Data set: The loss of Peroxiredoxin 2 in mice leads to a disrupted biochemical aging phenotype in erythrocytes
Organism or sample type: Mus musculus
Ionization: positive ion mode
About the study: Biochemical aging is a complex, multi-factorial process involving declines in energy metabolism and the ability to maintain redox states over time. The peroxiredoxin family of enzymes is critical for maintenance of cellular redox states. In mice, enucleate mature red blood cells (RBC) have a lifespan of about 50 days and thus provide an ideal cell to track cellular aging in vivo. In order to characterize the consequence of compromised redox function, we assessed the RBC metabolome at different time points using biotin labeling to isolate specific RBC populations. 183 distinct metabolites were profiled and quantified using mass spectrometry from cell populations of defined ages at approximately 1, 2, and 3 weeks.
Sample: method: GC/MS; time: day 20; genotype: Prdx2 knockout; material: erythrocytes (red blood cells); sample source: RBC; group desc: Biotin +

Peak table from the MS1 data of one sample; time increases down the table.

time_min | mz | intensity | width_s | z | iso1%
17.39 | 326.2 | 1.1e5 | 1 | - | -
17.40 | 195.0 | 6.5e4 | 2 | - | -
17.40 | 71.1 | 6.5e4 | 3 | - | -
17.40 | 163.1 | 6.3e4 | 4 | - | -
17.40 | 356.1 | 6.8e4 | 5 | - | -
17.41 | 179.1 | 8.4e4 | 2 | - | -
17.41 | 203.1 | 7.7e4 | 1 | - | -
17.41 | 117.8 | 7.3e4 | 1 | - | -
17.42 | 131.1 | 9.1e4 | 2 | - | -
17.42 | 55.0 | 6.8e4 | 6 | - | -
17.42 | 254.3 | 6.0e4 | 1 | - | -
17.42 | 132.6 | 1.2e5 | 2 | - | -
17.42 | 77.1 | 9.0e4 | 3 | - | -
17.43 | 265.1 | 1.4e5 | 3 | - | -
17.43 | 415.1 | 1.2e5 | 4 | - | -
17.43 | 145.2 | 7.0e4 | 3 | - | -
17.43 | 339.0 | 6.2e4 | 2 | - | -
17.43 | 401.2 | 9.1e4 | 1 | - | -
17.44 | 222.2 | 1.0e5 | 2 | - | -
17.44 | 177.2 | 7.6e4 | 3 | - | -
17.44 | 203.7 | 6.2e4 | 3 | - | -
17.45 | 430.1 | 1.0e5 | 3 | - | -
17.45 | 431.2 | 7.4e4 | 2 | - | -
17.45 | 415.2 | 9.4e4 | 1 | - | -
17.45 | 59.2 | 9.3e4 | 2 | - | -
17.46 | 146.4 | 1.4e5 | 2 | - | -
17.46 | 135.1 | 1.0e5 | 4 | - | -
17.46 | 249.1 | 9.6e4 | 7 | - | -
17.47 | 204.8 | 1.4e5 | 1 | - | -
17.48 | 266.2 | 6.2e4 | 2 | - | -
17.48 | 211.0 | 6.2e4 | 2 | - | -
17.48 | 96.8 | 5.9e4 | 3 | - | -
17.48 | 181.0 | 7.0e4 | 3 | - | -
17.48 | 279.4 | 6.6e4 | 5 | - | -
17.48 | 280.4 | 1.6e5 | 1 | - | -
17.49 | 72.2 | 2.2e5 | 1 | - | -
17.49 | 204.0 | 1.1e5 | 3 | - | -
17.49 | 177.2 | 8.4e4 | 2 | - | -
17.49 | 132.3 | 7.6e4 | 3 | - | -
17.49 | 145.9 | 6.0e4 | 3 | - | -
